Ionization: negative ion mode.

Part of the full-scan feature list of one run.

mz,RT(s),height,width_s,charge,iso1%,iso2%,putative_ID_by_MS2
807.767,561,3.1e5,13,-,-,-,
793.519,561,3.1e5,10,1,46,-,
824.561,562,6.6e5,15,1,71,29,
806.918,562,5.5e5,10,1,56,-,
807.554,564,1.6e6,20,1,52,-,
760.518,564,5.4e5,10,1,53,16,PS 34:1; C40H76NO10P [M-H]-
721.507,564,4.6e5,8,1,45,13,
808.744,564,4.3e5,21,-,-,-,
807.639,564,3.2e5,17,-,-,-,
836.550,566,9.9e5,10,1,69,-,
809.511,566,9.0e5,10,-,-,-,
596.475,566,5.2e5,8,1,51,17,
806.626,566,4.8e5,18,-,-,-,
809.630,566,4.1e5,8,1,42,14,
255.234,566,2.6e5,8,1,18,-,
747.515,567,8.3e5,12,1,66,19,PG 34:1; C40H77O10P [M-H]-
811.521,567,7.2e5,12,1,43,10,
786.534,567,6.4e5,13,1,72,24,PS 36:2; C42H78NO10P [M-H]-
909.556,567,5.9e5,12,1,76,-,PI 40:6; C49H83O13P [M-H]-
834.718,567,3.4e5,12,-,-,-,
808.569,569,1.5e6,13,-,-,-,
809.569,569,1.4e6,13,1,55,31,
806.554,569,7.6e5,10,-,-,-,
834.612,569,4.6e5,12,1,65,24,
835.718,569,3.7e5,10,1,14,4,
834.751,569,3.0e5,8,1,56,11,
808.676,569,2.7e5,21,-,-,-,
834.784,569,2.6e5,7,1,25,11,
834.652,569,2.5e5,10,1,58,56,
834.576,571,6.9e5,12,1,78,-,C44H84NO11S-
835.522,571,4.2e5,10,-,-,-,
885.780,572,3.9e5,15,1,78,11,
885.578,574,2.0e6,11,-,-,-,C48H85O12S-
834.533,574,9.8e5,16,-,-,-,PS 40:6; C46H78NO10P [M-H]-
835.549,574,7.0e5,13,-,-,-,
885.813,574,4.7e5,15,1,35,8,
886.639,574,4.4e5,15,1,20,-,
888.565,575,4.4e5,16,1,22,4,
885.677,575,3.5e5,15,1,61,25,
885.850,575,3.4e5,11,1,22,13,
887.578,575,2.7e5,8,-,-,-,
810.533,577,7.6e5,16,-,-,-,
820.566,577,6.5e5,13,1,76,43,
886.600,579,5.2e5,16,1,28,-,
861.548,579,2.8e5,11,1,59,26,
886.556,580,8.9e5,18,1,75,-,
885.634,580,7.9e5,5,-,-,-,
886.747,580,3.7e5,15,-,-,-,
836.537,582,6.3e5,18,-,-,-,PS 40:5; C46H80NO10P [M-H]-
811.537,582,5.1e5,10,-,-,-,
834.544,582,3.2e5,6,-,-,-,
885.747,582,2.9e5,18,-,-,-,
790.552,584,7.1e5,11,1,60,-,
798.542,584,4.5e5,8,1,34,10,
774.534,584,3.1e5,8,1,51,17,
851.587,585,1.4e6,15,1,63,45,
850.764,585,3.5e5,15,-,-,-,
864.580,587,6.1e5,13,1,87,34,PC 38:6; C46H80NO8P [M+CH3COO]-
850.863,588,5.1e5,8,1,40,11,
850.698,588,5.0e5,10,1,57,22,
850.795,588,4.5e5,10,1,81,17,
793.519,588,3.0e5,11,1,47,-,
850.915,588,2.5e5,7,1,24,20,
851.480,588,2.2e5,8,-,-,-,
850.576,590,1.5e6,15,-,-,-,
876.593,590,7.1e5,26,1,81,-,
850.652,590,5.4e5,13,1,81,-,
850.826,590,4.5e5,10,1,56,12,
851.766,590,3.7e5,10,1,63,8,
812.549,592,4.8e5,10,1,56,16,
673.485,592,3.3e5,20,1,43,-,
702.548,592,2.9e5,10,1,49,18,
796.539,593,9.3e5,16,1,75,-,
589.557,593,6.2e5,13,-,-,-,
840.580,593,5.6e5,13,1,67,20,
795.713,593,4.0e5,10,1,55,5,
766.543,593,3.8e5,11,1,49,14,
795.611,593,3.7e5,10,1,47,13,
795.746,593,2.7e5,8,1,20,7,
796.582,593,2.6e5,8,1,24,5,
795.650,593,2.6e5,8,1,37,20,
816.575,593,2.3e5,13,1,51,-,
763.519,595,7.5e5,15,-,-,-,
762.528,595,7.0e5,15,-,-,-,
530.539,595,5.9e5,13,1,34,5,
590.560,595,4.1e5,10,1,24,-,
836.582,598,9.6e5,13,-,-,-,
861.599,598,6.5e5,21,-,-,-,
834.594,600,9.6e5,8,-,-,-,
788.532,600,9.1e5,8,-,-,-,PE 40:7; C45H76NO8P [M-H]-
834.571,600,6.5e5,10,-,-,-,
834.830,600,4.6e5,10,1,15,6,
835.629,600,4.5e5,10,1,28,19,
835.767,600,3.5e5,10,1,12,-,
738.512,602,5.8e5,10,1,68,19,PE 36:4; C41H74NO8P [M-H]-
834.660,602,5.1e5,13,1,55,16,
834.699,602,3.3e5,12,1,44,24,
821.548,603,8.3e5,18,1,77,52,
862.605,603,6.0e5,23,-,-,-,
834.799,603,3.8e5,13,1,38,9,
834.767,603,3.5e5,15,-,-,-,
863.571,605,8.1e5,20,-,-,-,
902.609,605,6.1e5,15,1,78,46,
788.557,606,1.5e6,7,1,62,42,
853.596,606,6.2e5,11,1,63,19,
764.528,606,6.0e5,15,1,69,-,PE 38:5; C43H76NO8P [M-H]-
878.607,608,5.8e5,16,1,65,30,
701.517,608,3.6e5,18,1,46,12,
906.638,608,2.8e5,11,1,52,21,
788.759,608,2.7e5,8,1,17,-,
788.625,610,4.0e5,15,-,-,-,
788.727,610,3.8e5,15,1,45,-,
837.587,611,1.0e6,8,-,-,-,
860.597,611,5.8e5,7,-,-,-,
886.658,611,4.5e5,13,1,29,11,
889.623,611,4.1e5,13,-,-,-,
837.727,611,3.5e5,10,1,70,9,
886.801,611,3.0e5,10,1,37,6,
886.695,611,2.4e5,10,1,44,18,
864.587,613,1.1e6,16,1,65,42,
886.630,613,7.5e5,8,1,62,89,
890.612,613,6.4e5,13,1,60,29,
837.543,615,8.8e5,13,-,-,-,
838.556,615,8.6e5,30,-,-,-,C46H82NO10P [M-H]-
837.764,615,2.9e5,8,1,38,9,
837.663,615,2.4e5,8,1,57,28,
839.561,616,9.9e5,16,1,48,11,
887.612,616,6.9e5,16,-,-,-,
788.537,616,4.2e5,10,-,-,-,
747.521,620,9.3e5,15,1,57,-,
746.558,620,5.8e5,11,1,57,-,
789.630,620,3.3e5,16,-,-,-,
742.590,621,9.3e5,18,-,-,-,
746.531,621,7.6e5,7,-,-,-,
746.504,621,4.2e5,7,-,-,-,
746.721,621,3.7e5,7,1,17,-,
746.629,621,2.7e5,10,1,39,-,
792.582,623,9.8e5,18,1,40,45,
718.544,623,7.4e5,16,-,-,-,
715.580,623,7.1e5,16,-,-,-,
790.621,623,5.8e5,15,1,42,49,
744.595,623,5.7e5,11,1,28,93,
719.547,623,5.7e5,15,1,38,7,
716.583,623,5.5e5,15,1,35,25,
746.691,623,3.9e5,10,1,62,-,
742.663,623,2.8e5,10,1,41,-,
742.630,625,4.8e5,10,1,41,-,
772.523,625,4.2e5,8,-,-,-,
742.760,625,3.3e5,10,1,34,-,
772.549,626,7.4e5,8,-,-,-,
773.538,628,8.3e5,13,1,72,27,
772.708,628,2.9e5,8,1,28,-,
772.609,628,2.8e5,8,1,36,10,
748.532,629,7.8e5,20,-,-,-,
723.521,629,7.1e5,11,1,61,14,
743.587,629,6.3e5,18,-,-,-,
687.549,629,6.0e5,8,1,66,16,
793.580,629,5.6e5,18,-,-,-,
814.565,629,5.4e5,21,1,64,26,
722.560,629,2.8e5,7,1,29,-,
766.543,629,2.3e5,8,1,47,-,
722.518,631,8.1e5,11,-,-,-,C41H74NO7P [M-H]-
749.536,631,6.2e5,15,1,45,-,
745.563,631,5.8e5,12,-,-,-,
874.613,631,3.9e5,13,1,57,25,
690.512,631,3.6e5,10,1,43,10,
802.565,631,2.8e5,7,1,51,20,
818.597,633,9.8e5,18,1,76,47,
818.641,633,2.4e5,10,1,38,-,
878.900,634,6.1e5,15,1,72,15,
879.611,636,1.5e6,18,1,56,48,
744.557,636,6.0e5,18,-,-,-,
878.866,636,4.4e5,15,1,85,26,
904.638,638,1.4e6,10,1,44,49,
878.600,638,1.1e6,21,-,-,-,
880.601,638,5.9e5,11,-,-,-,
878.950,638,5.5e5,10,1,56,15,
879.734,638,4.1e5,11,1,50,21,
878.698,638,4.0e5,10,-,-,-,
882.616,638,3.5e5,15,1,22,-,
879.836,638,3.1e5,15,1,67,10,
879.523,638,2.6e5,13,3,145,-,
879.090,638,2.5e5,10,3,87,-,
878.801,639,7.5e5,11,-,-,-,
880.802,639,3.7e5,13,1,13,-,
878.994,639,3.2e5,10,1,43,27,
878.650,641,1.2e6,13,-,-,-,
726.594,641,6.6e5,15,-,-,-,
879.683,641,5.6e5,15,1,66,-,
727.597,641,5.0e5,13,1,31,7,
905.616,641,3.9e5,8,-,-,-,
907.632,641,3.7e5,16,1,25,6,
904.816,641,3.6e5,11,1,49,7,
904.706,641,3.5e5,11,1,42,14,
878.735,643,5.9e5,15,-,-,-,
892.616,643,3.0e5,10,-,-,-,
844.612,643,2.2e5,15,1,53,18,
863.616,644,7.4e5,7,-,-,-,
716.528,644,5.8e5,13,1,61,-,PE 34:1; C39H76NO8P [M-H]-
878.832,644,3.8e5,16,-,-,-,
